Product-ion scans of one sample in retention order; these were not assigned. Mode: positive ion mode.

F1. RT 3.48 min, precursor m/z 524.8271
133.0859(100);
89.0596(52);
177.1115(42);
221.1398(20);
181.0476(15);
188.1040(14);
283.1753(11);
232.1274(9);
134.0907(8);
523.2697(7);
276.1547(7);
175.0974(7);
327.2038(7);
524.8316(6);
210.1171(6);
344.2365(5);
507.9997(5);
353.2193(5);
166.0889(5);
87.0423(5);
107.0708(4);
219.1205(4);
199.1219(4);
305.1579(4);
265.1573(4);
415.2557(4);
194.1380(3);
237.1351(3)

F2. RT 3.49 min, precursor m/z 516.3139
133.0858(100);
221.1375(49);
89.0588(45);
177.1117(38);
507.4971(33);
507.9989(29);
199.1276(21);
283.1726(17);
131.0728(17);
134.0912(15);
175.0963(13);
509.9971(13);
468.6853(13);
342.9348(11);
499.3045(11);
496.1285(11);
157.0832(10);
413.3614(10);
513.7805(10);
126.1059(10);
247.9325(9);
495.8727(9);
161.1152(9);
419.1141(9);
335.9315(8);
341.2137(8);
487.8708(8);
286.0172(8)

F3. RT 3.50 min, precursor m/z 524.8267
133.0855(100);
89.0591(71);
177.1110(54);
181.0510(26);
274.1758(21);
523.2842(19);
166.0895(18);
182.0511(18);
516.3074(18);
87.0404(17);
239.1521(16);
343.1067(16);
199.0601(15);
175.1004(12);
193.1096(12);
210.1127(12);
510.0413(12);
507.4981(11);
481.2550(11);
188.1044(11);
309.1936(11);
349.1816(11);
503.1302(11);
522.6047(11);
91.0719(10);
517.3138(10);
178.1158(10);
111.0733(10)

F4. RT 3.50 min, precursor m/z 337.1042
337.1022(100);
265.0836(19);
290.2043(18);
280.8715(17);
291.0488(16);
194.0830(15);
285.0588(14);
294.0945(13);
290.8936(12);
167.0660(12);
196.0955(12);
289.0574(11);
201.0442(10);
318.8985(10);
201.0925(9);
181.1197(4);
238.9514(4);
290.2992(4)

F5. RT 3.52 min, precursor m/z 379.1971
379.1952(100);
251.0844(22);
89.0592(21);
233.0692(21);
284.1401(15);
373.2100(15);
371.8731(15);
277.1019(14);
145.0445(14);
207.0549(14);
152.0602(13);
306.1445(13);
190.0962(13);
218.1005(12);
241.1128(11);
174.0693(11);
321.1283(11);
282.0955(11);
133.0847(10);
372.0944(10);
235.0234(10);
296.1450(10);
364.7195(10);
283.1852(10);
210.9137(9);
105.0690(9);
165.0835(9);
357.1174(9)

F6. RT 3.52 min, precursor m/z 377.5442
207.0522(100);
196.0893(64);
133.0831(59);
357.1094(52);
371.8897(48);
174.0747(46);
204.1294(43);
311.0581(42);
240.1205(41);
89.0580(40);
358.1714(38);
152.0601(38);
349.1937(36);
254.0852(35);
233.0673(34);
331.2321(33);
359.2308(33);
205.0866(31);
367.0431(29);
313.1969(28);
134.0897(27);
323.0833(27);
175.0809(27)

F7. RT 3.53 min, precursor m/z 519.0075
507.5013(100);
498.4863(40);
507.9922(19);
516.5035(18);
379.1877(15);
513.8776(13);
411.0956(12);
321.9349(11);
367.1010(11);
454.9200(11);
167.9336(11);
516.2820(11);
509.9973(10);
208.9736(10);
483.1583(10);
354.1193(10);
161.0611(10);
506.1917(10);
307.9909(10);
492.5291(10);
360.1443(9);
404.4867(9);
500.8684(9);
517.1678(9);
480.4797(9);
336.1033(9);
484.2152(9);
462.7937(9)

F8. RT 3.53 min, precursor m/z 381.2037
379.1949(100);
381.2037(53);
379.1339(20);
365.1431(20);
231.0606(19);
216.9562(18);
146.0899(17);
309.1119(17);
294.0917(17);
258.1729(17);
123.0400(16);
233.0701(16);
182.0504(16);
252.0809(15);
237.1025(15);
271.9922(15);
359.2570(15);
303.1394(15);
221.1259(15);
365.2152(14);
251.1120(14);
371.1078(14);
378.8885(14);
310.9511(13);
222.1901(13);
379.6505(12);
239.0617(12);
265.1571(11)

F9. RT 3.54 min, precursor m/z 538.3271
177.1096(100);
133.0862(64);
89.0624(37);
155.1018(26);
527.0011(24);
221.1408(24);
107.0717(17);
131.0717(15);
483.5720(15);
390.8648(15);
533.7708(15);
418.9760(14);
117.0881(13);
113.0615(13);
527.2963(13);
467.2168(12);
289.1581(12);
451.3578(12);
151.0368(12);
498.4896(11);
87.0495(11);
281.8845(11);
521.0092(11);
175.1025(10);
220.1029(10);
327.1967(10);
384.1007(10);
528.4821(10)

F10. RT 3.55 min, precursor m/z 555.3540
549.3162(100);
528.9974(79);
133.0856(74);
254.1431(68);
418.8190(67);
423.2440(66);
527.5369(63);
523.1639(62);
540.5089(62);
553.6628(60);
503.4028(57);
310.0639(55);
527.3573(53);
297.0489(51);
282.8366(50);
476.1240(49);
301.1160(48);
328.1166(47);
307.1259(47);
389.2932(47);
165.0711(45);
377.1237(45);
177.1153(43);
444.9845(43);
376.8575(42);
546.0056(41);
180.0780(40);
221.1397(40)

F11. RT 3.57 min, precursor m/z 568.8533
133.0860(100);
177.1121(74);
89.0604(49);
221.1403(38);
283.1770(31);
188.1016(22);
107.0703(20);
276.1605(17);
134.0880(16);
265.1595(15);
239.1488(14);
117.0883(12);
327.2003(12);
564.3539(12);
144.0819(10);
252.1675(10);
397.2363(10);
309.1892(9);
397.1577(9);
254.1422(9);
461.2654(9);
359.1273(9);
177.1375(9);
208.1399(8);
553.6709(8);
273.1200(8);
293.1854(8);
481.2618(8)

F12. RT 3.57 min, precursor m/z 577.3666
133.0862(100);
177.1134(35);
571.3231(29);
569.3499(24);
568.8573(21);
339.1145(17);
276.1597(16);
188.1058(14);
89.0627(13);
575.3271(13);
571.8359(13);
371.2401(11);
221.1381(11);
309.1889(10);
342.7009(10);
277.0965(10);
395.9351(10);
167.0943(10);
239.1479(9);
403.1252(9);
117.0910(9);
305.1570(8);
509.7008(8);
389.8956(8);
403.1533(8);
134.0919(8);
161.1155(8);
347.1412(8)

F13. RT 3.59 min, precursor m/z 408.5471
89.0601(100);
133.0864(85);
177.1113(56);
188.1010(41);
189.0399(41);
283.1782(32);
233.0746(31);
254.1423(30);
251.0788(30);
221.1372(25);
277.0969(23);
190.0954(21);
199.0959(18);
207.0615(17);
144.0774(16);
210.1143(16);
242.1375(13)

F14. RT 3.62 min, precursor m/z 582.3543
133.0870(100);
221.1422(47);
89.0555(34);
451.4835(31);
574.5554(30);
535.1512(28);
538.3184(28);
254.9799(24);
368.2481(23);
270.0941(21);
408.2134(21);
503.3087(21);
265.1477(21);
582.3625(21);
134.0876(20);
167.1086(20);
348.1377(19);
507.5430(19);
309.9952(18);
200.0407(18);
527.1463(18);
181.0700(17);
280.0933(17);
283.1031(17);
348.1036(17);
391.0735(17);
580.1932(17);
243.1521(17)

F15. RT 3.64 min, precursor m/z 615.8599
133.0861(100);
89.0593(64);
177.1139(29);
221.1367(28);
117.0913(20);
613.3738(16);
567.3051(15);
283.1758(14);
613.8782(14);
331.1847(14);
415.2067(13);
371.2279(13);
197.0805(13);
218.0927(12);
363.2150(12);
197.1155(11);
577.6871(11);
612.3693(10);
251.0763(10);
243.1515(10);
551.4417(10);
113.0600(10);
179.0916(10);
348.1822(10);
479.2353(9);
518.3209(9);
570.1216(9);
175.0932(9)

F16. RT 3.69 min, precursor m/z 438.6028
133.0863(100);
177.1121(69);
89.0600(50);
221.1386(32);
283.1750(15);
155.1017(11);
131.0703(9);
175.0949(9);
124.0819(8);
239.1479(8);
415.2563(7);
327.2012(6);
199.1260(6);
102.0678(6);
265.1670(6);
219.1250(5);
188.1050(5);
243.1512(5);
134.0911(5);
393.2159(4);
178.1127(4);
210.1189(4);
328.2090(4);
166.0882(4);
87.0450(4);
107.0681(4);
164.1014(3);
397.2429(3)

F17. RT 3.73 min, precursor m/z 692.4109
133.0862(100);
177.1128(85);
221.1397(36);
89.0620(34);
239.1487(18);
265.1662(17);
178.1194(12);
243.1558(12);
690.4072(11);
283.1725(11);
689.9037(11);
327.1966(10);
102.0666(10);
371.2247(9);
175.0948(8);
87.0424(7);
353.2171(7);
134.0923(6);
309.1893(6);
689.3790(6);
179.1268(5);
131.0750(5);
397.2546(5);
117.0920(5);
287.1698(5);
144.0798(5);
107.0736(5);
124.0781(5)

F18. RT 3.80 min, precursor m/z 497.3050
133.0855(100);
177.1122(69);
89.0599(63);
221.1383(28);
199.1242(26);
155.0987(16);
166.0903(16);
283.1741(13);
124.0813(13);
102.0676(11);
175.0974(9);
265.1638(9);
243.1523(8);
168.1073(8);
146.0930(7);
437.2368(7);
254.1460(7);
210.1169(6);
188.1058(6);
107.0717(6);
353.2152(6);
117.0891(5);
178.1145(5);
134.0907(5);
87.0456(5);
144.0775(5);
481.2601(4);
349.1846(4)

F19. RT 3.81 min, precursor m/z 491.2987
133.0863(100);
177.1126(57);
89.0599(54);
221.1373(19);
371.2319(14);
124.0808(9);
459.2871(9);
327.2065(8);
178.1147(8);
199.1218(7);
265.1670(7);
283.1795(7);
239.1438(7);
131.0715(6);
175.0977(6);
448.6913(6);
111.0725(6);
102.0696(5);
117.0912(5);
366.8717(5);
188.1047(5);
353.2147(5);
155.0945(4);
243.1549(4);
222.9773(4);
164.1080(4);
297.1903(4);
183.1381(4)

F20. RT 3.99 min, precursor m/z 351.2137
351.2129(100);
349.1955(48);
175.0805(42);
303.0753(22);
177.0517(19);
287.0765(18);
262.1530(16);
235.8968(16);
206.1341(15);
286.1400(12);
332.9575(11);
332.2360(10);
306.1071(6);
349.3351(4);
187.0200(3);
275.1561(3)

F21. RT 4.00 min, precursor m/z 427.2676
427.2691(100);
416.4179(15);
251.0778(12);
391.3743(11);
380.3711(11);
207.0874(11);
412.8224(10);
381.2010(10);
262.1260(10);
231.0780(9);
425.2569(9);
376.3757(9);
277.0583(8);
93.0726(8);
368.7179(7);
372.9905(7);
376.9591(7);
369.1865(7);
146.0229(7);
390.8515(7);
216.1280(6);
259.1175(6);
133.0799(6);
277.1025(6);
388.8969(6);
411.8754(5);
297.0016(5);
423.1613(5)

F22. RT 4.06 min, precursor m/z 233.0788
233.0822(100);
179.1044(15);
214.1107(13)

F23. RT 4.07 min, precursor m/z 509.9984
507.4946(100);
498.4966(32);
221.1382(13);
508.0086(13);
363.9445(11);
462.8175(11);
469.2699(11);
424.4661(10);
500.7629(10);
421.2610(10);
427.2077(10);
498.4517(10);
508.4965(9);
442.4861(9);
359.2290(9);
489.2607(9);
507.8175(8);
362.0988(8);
191.0982(8);
161.0535(8);
263.0746(8);
353.2167(8);
344.1184(8);
109.0644(7);
500.0051(7);
303.2210(7);
456.8220(7);
279.1599(7)

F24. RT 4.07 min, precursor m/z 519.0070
507.5042(100);
508.0012(32);
177.1139(24);
498.4922(22);
516.5085(22);
453.9596(21);
433.5071(16);
164.1049(16);
431.9484(15);
133.0851(15);
424.5009(15);
307.8694(14);
412.2381(13);
451.4951(13);
391.8926(13);
350.9712(13);
432.9708(13);
500.2947(13);
241.0618(12);
424.4842(12);
519.0135(12);
371.1824(12);
417.0098(11);
516.9975(11);
240.0271(11);
489.4800(11);
387.2183(11);
516.0685(11)

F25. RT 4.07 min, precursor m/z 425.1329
423.2006(100);
395.1208(71);
234.0833(71);
133.0844(67);
339.1794(63);
287.1131(56);
410.1465(53);
372.0546(48);
347.1117(47);
249.0515(45);
282.1738(41);
266.1913(39);
381.1870(36);
123.0404(35);
308.9034(35);
135.0878(34);
240.1060(34);
391.2048(32);
150.0667(29);
210.0987(29);
330.0544(29);
265.1108(29);
409.0778(29);
382.8247(27);
284.1007(26);
401.0330(25);
349.2582(21);
350.9086(21)

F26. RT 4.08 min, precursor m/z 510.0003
507.4987(100);
508.0073(41);
498.4959(31);
480.4777(23);
498.9994(21);
202.1034(17);
382.8774(15);
303.8136(14);
186.9899(14);
238.9553(13);
266.9331(13);
347.0951(13);
395.9753(13);
133.0930(12);
470.1750(12);
255.9192(12);
508.2763(12);
279.1568(11);
451.5108(11);
452.9431(11);
507.2888(11);
335.1785(11);
305.1289(10);
463.2644(10);
329.9963(10);
431.9114(10);
191.1007(10);
475.8210(10)

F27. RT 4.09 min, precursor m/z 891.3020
891.3040(100);
205.0468(39);
667.2343(22);
889.5371(16);
453.1510(14);
385.1498(14);
695.2584(13);
416.8931(12);
245.7260(11);
449.0748(11);
691.6672(11);
221.1192(11);
554.9941(10);
507.1054(10);
820.4084(10);
177.0583(10);
754.7075(10);
374.0631(9);
594.1699(9);
637.1856(9);
398.1223(9);
858.7994(8);
279.0835(8);
245.1327(8);
696.7922(8);
251.0594(8);
666.2286(8);
663.4061(8)

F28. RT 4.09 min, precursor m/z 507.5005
498.4959(100);
261.1056(67);
267.1477(59);
504.8141(55);
352.8640(45);
480.4929(41);
277.0360(38);
255.1058(38);
309.2024(38);
248.0860(36);
367.0995(32);
99.0388(30);
498.5633(30);
221.1407(30);
319.9355(29);
147.0985(29);
505.2848(27);
125.0912(27);
137.0990(27);
101.0953(26);
167.1043(26);
330.8782(25);
352.3172(24);
421.8343(23);
168.9746(23);
95.0120(23);
266.1792(22);
317.1354(22)

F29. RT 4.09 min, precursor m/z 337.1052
337.1069(100);
281.8909(18);
247.1327(18);
321.2192(15);
335.2294(14);
335.1801(13);
299.1574(12);
179.1225(12);
234.1845(12);
261.8470(11);
302.8615(11);
277.0843(10);
163.0020(9);
286.9511(9);
305.1734(8);
294.9211(7);
207.0530(7);
187.1489(7);
210.1353(6);
291.1890(6);
279.1395(6)

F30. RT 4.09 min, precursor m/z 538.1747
267.1060(100);
535.2634(83);
175.0967(74);
535.3271(74);
283.0936(67);
514.6942(66);
404.0844(65);
409.1211(61);
465.2388(61);
225.0146(58);
161.0371(57);
475.1423(57);
386.1308(53);
523.2066(52);
179.1248(51);
330.1500(51);
409.1474(51);
221.1402(51);
233.0060(50);
261.1142(50);
381.1313(50);
484.1492(50);
233.1065(49);
239.1415(48);
262.1374(48);
255.1547(47);
221.1138(46);
286.1312(46)

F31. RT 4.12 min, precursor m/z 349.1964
349.1967(100);
191.0975(24);
270.1345(22);
331.8882(18);
304.8875(18);
315.1090(17);
275.1693(17);
250.0991(16);
236.9560(16);
300.9143(16);
320.9183(14);
256.8967(14);
277.1096(14);
339.8850(14);
331.2193(13);
312.9083(12);
347.2041(12);
347.2847(11);
302.8978(9);
333.2984(9);
164.0584(8);
183.1028(6);
331.0630(5);
193.1160(2)

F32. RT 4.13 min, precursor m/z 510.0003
507.5030(100);
508.0029(80);
498.4910(38);
103.0765(31);
508.3152(26);
370.9732(23);
453.9497(22);
330.1263(21);
293.1411(20);
478.2924(20);
442.4861(20);
251.9242(19);
506.8306(19);
395.1206(19);
171.0124(18);
147.1024(18);
495.1422(18);
275.0695(17);
259.9299(17);
343.1433(17);
320.9248(17);
105.0813(17);
343.2454(16);
442.1394(16);
249.1430(16);
499.0031(16);
177.1118(15);
268.9348(15)

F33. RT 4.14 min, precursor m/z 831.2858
831.2816(100);
175.0377(29);
637.2237(14);
453.1507(13);
801.2781(12);
636.2246(11);
192.0745(11);
548.9427(8);
829.2662(7);
133.0232(7);
714.2253(7);
269.1055(7);
788.0775(6);
227.1073(6);
417.1696(6);
169.1026(6);
398.1355(6);
632.1977(6);
493.3109(6);
622.2062(6);
484.1674(5);
368.1654(5);
725.0384(5);
207.0612(5);
436.0302(5);
449.2353(5);
708.7622(5);
569.0400(5)

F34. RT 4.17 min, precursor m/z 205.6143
194.1067(100);
203.1129(71);
204.1132(45);
178.1869(40);
177.1057(36);
182.1028(33);
188.9686(33);
144.0876(33);
185.1009(31);
171.0330(29);
176.0917(28);
123.1156(27);
144.0565(25);
197.0808(23);
203.0255(23);
201.0425(23);
121.1020(21);
124.1206(20);
160.9851(18);
134.9388(17);
195.0738(13);
186.0882(9)

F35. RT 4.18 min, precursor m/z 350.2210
295.2287(100);
195.1417(49);
83.0875(43);
332.2070(35);
173.1175(35);
189.1180(34);
269.1053(31);
277.2090(31);
293.1773(29);
213.1479(26);
155.1143(25);
107.0900(25);
171.0096(22);
179.1554(18);
270.9643(18);
296.2260(17);
320.8950(17);
98.0996(17);
139.0738(17);
222.0932(16);
125.0977(16);
148.1262(16);
231.0904(15);
196.1442(15);
213.2020(14);
251.0952(14);
253.0692(14);
123.1147(14)

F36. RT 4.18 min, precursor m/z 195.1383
195.1344(100);
158.9719(59);
185.1046(45);
176.9804(44);
133.1009(36);
85.0645(29);
131.0868(29);
93.0688(29);
186.1040(28);
149.1531(27);
178.9813(27);
162.0650(26);
165.0495(26);
159.1138(23);
135.0838(22);
177.9807(20);
155.0765(20);
177.1250(19);
135.1160(18);
180.1024(14);
97.0612(5)

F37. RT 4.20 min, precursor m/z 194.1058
174.9739(100);
176.9830(68);
133.0998(30);
120.0516(29)

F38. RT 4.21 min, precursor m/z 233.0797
233.0785(100);
186.0986(17);
200.0379(12);
212.1056(11);
187.0868(11);
201.0816(9);
218.8339(3)

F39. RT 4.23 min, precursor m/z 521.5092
507.4993(100);
519.3090(77);
498.4832(46);
519.2525(38);
309.0827(30);
508.5034(30);
163.0758(26);
498.9995(25);
345.1224(25);
146.0899(24);
89.0628(23);
395.4779(23);
364.4397(23);
431.3028(22);
509.9979(22);
167.1053(22);
325.0958(21);
351.9932(21);
131.1080(20);
377.9602(20);
499.5016(20);
117.0880(20);
327.1956(20);
247.9491(19);
414.2746(19);
290.0894(19);
431.8233(19);
207.0648(19)

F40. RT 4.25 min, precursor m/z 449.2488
103.0762(100);
449.2437(42);
447.2835(36);
447.2404(28);
117.0914(25);
147.1061(23);
249.1734(21);
421.3857(20);
277.9318(20);
420.2572(20);
225.0778(19);
181.0764(19);
431.2488(19);
206.1355(18);
427.9068(17);
317.1851(17);
134.0856(17);
204.1441(16);
432.2692(16);
173.1243(16);
365.8606(16);
219.0997(16);
431.3260(16);
221.1575(15);
437.1297(15);
337.1002(15);
429.7955(15);
254.1022(14)

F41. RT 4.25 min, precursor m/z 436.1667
235.1345(100);
419.2927(80);
436.1629(69);
406.8739(59);
434.2608(55);
341.2318(44);
154.1005(43);
181.0497(43);
209.0620(43);
216.9225(42);
238.8681(42);
236.1233(41);
284.9088(41);
175.0977(40);
188.0388(38);
433.2575(38);
191.1320(37);
253.1656(37);
221.0806(36);
352.8674(35);
161.0594(34);
424.1212(34);
300.9230(32);
317.1380(31);
321.1146(31);
131.0847(31);
388.7908(31);
167.0704(30)

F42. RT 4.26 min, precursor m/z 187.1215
187.1193(100);
187.2171(13);
187.1863(10);
186.2217(8);
186.1381(7)

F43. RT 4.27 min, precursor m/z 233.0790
233.0775(100);
197.1044(18);
184.0949(9);
209.9517(5);
165.0089(5)

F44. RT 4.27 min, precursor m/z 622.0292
622.0293(100);
288.9277(16);
415.9662(15);
581.1610(10);
393.9720(10);
191.1347(9);
235.1502(9);
392.1132(9);
540.0035(8);
560.7553(8);
351.9623(8);
388.1529(8);
265.1528(8);
381.8965(7);
368.8689(7);
147.0999(7);
410.1653(7);
375.1461(7);
250.1113(7);
413.9716(7);
227.9261(7);
402.2478(7);
418.6522(6);
244.9280(6);
342.1816(6);
331.9563(6);
463.3040(6);
497.6730(6)

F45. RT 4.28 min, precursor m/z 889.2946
889.2898(100);
664.2086(75);
440.1450(44);
859.2614(40);
556.1989(29);
501.5447(28);
141.0911(26);
322.1074(26);
665.2271(25);
408.0840(24);
501.1581(23);
413.1069(23);
183.1047(23);
743.6995(23);
478.0277(22);
548.1248(22);
389.8964(21);
566.6874(20);
677.0032(19);
401.1195(18);
219.0635(18);
249.0909(18);
400.0942(17);
463.3168(17);
693.0521(17);
575.2835(17);
579.1838(17);
633.2210(17)

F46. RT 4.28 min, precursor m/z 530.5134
498.4911(100);
507.4987(98);
480.4885(63);
454.4368(45);
335.6609(44);
289.8450(43);
528.5356(40);
508.0030(39);
461.5510(39);
509.0109(37);
288.1093(37);
157.1401(36);
382.1564(35);
207.7863(33);
253.1625(33);
528.5023(33);
454.8266(32);
457.2717(31);
137.0613(31);
517.0016(31);
399.0004(30);
489.1862(30);
499.3232(30);
365.1568(30);
478.9337(30);
498.6530(29);
325.7779(29);
434.9984(27)

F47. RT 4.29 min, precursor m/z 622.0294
622.0248(100);
540.0101(12);
568.7717(8);
475.9971(8);
405.2122(7);
409.9957(7);
361.3009(7);
229.1323(6);
620.4135(6);
161.0562(6);
516.9011(6);
555.2539(6);
221.1360(6);
351.7668(6);
198.0428(6);
609.4632(6);
411.0930(5);
482.8686(5);
440.8147(5);
373.9567(5);
430.2523(5);
265.2012(5);
147.1100(5);
443.8324(5);
291.9304(5);
461.1540(5);
544.1152(5);
581.1750(5)

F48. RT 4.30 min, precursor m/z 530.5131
498.4971(100);
433.9418(47);
507.4989(46);
86.0960(41);
527.3256(36);
167.1155(36);
261.1477(36);
306.8989(35);
317.0932(34);
300.0306(34);
165.0522(33);
295.0793(32);
460.4716(31);
207.0634(30);
515.2911(30);
508.4922(29);
528.3454(29);
181.0787(27);
171.0395(26);
319.9380(26);
185.0742(26);
415.2472(26);
444.9157(26);
395.8368(25);
298.1935(24);
370.7981(24);
356.1129(24);
121.0980(23)

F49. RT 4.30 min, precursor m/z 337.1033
337.1062(100);
335.2163(22);
303.2405(16);
228.1263(14);
272.0867(12);
256.8943(12);
335.1902(12);
329.8899(11);
243.0852(11);
245.0678(11);
150.1039(10);
222.0812(10);
309.1529(10);
255.0755(9);
159.1168(9);
318.2092(8);
247.1642(7);
335.2994(7);
335.2593(6);
183.0576(6);
214.1002(6);
297.0259(5);
317.2008(4);
101.0674(2)

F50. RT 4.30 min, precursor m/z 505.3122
117.0895(100);
505.3128(62);
498.4943(61);
252.1349(58);
147.1017(52);
133.0837(49);
251.1255(47);
103.0792(41);
500.9453(41);
107.0850(40);
303.3684(38);
416.1438(36);
503.3049(36);
347.1476(36);
398.2527(36);
194.1189(34);
184.1099(33);
496.1313(33);
187.0824(32);
85.0654(31);
131.0718(31);
366.2409(31);
461.1518(30);
451.2589(30);
488.4258(29);
502.2859(29);
177.1214(29);
200.1381(29)

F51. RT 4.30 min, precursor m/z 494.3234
117.0895(100);
492.2801(93);
103.0745(85);
235.1509(69);
133.0772(67);
162.1081(58);
172.1331(57);
137.1099(50);
416.2301(47);
195.1126(45);
486.1355(44);
161.1159(44);
241.9358(41);
185.9417(39);
356.0753(38);
389.0058(38);
369.1959(37);
132.0725(36);
373.1947(36);
87.0430(33);
441.2767(33);
465.2304(33);
428.9256(31);
253.1560(30);
277.1065(30);
474.8278(30);
392.1785(28);
425.2495(28)

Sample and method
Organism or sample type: Homo sapiens
Mass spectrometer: maXis
Material: facial skin swab
Method: C18 reverse phase, ESI positive, maXis
Clinical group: healthy
Extract: ethanol-water 1:1
Data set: Shiseido skin samples
Keywords: skin, beauty products
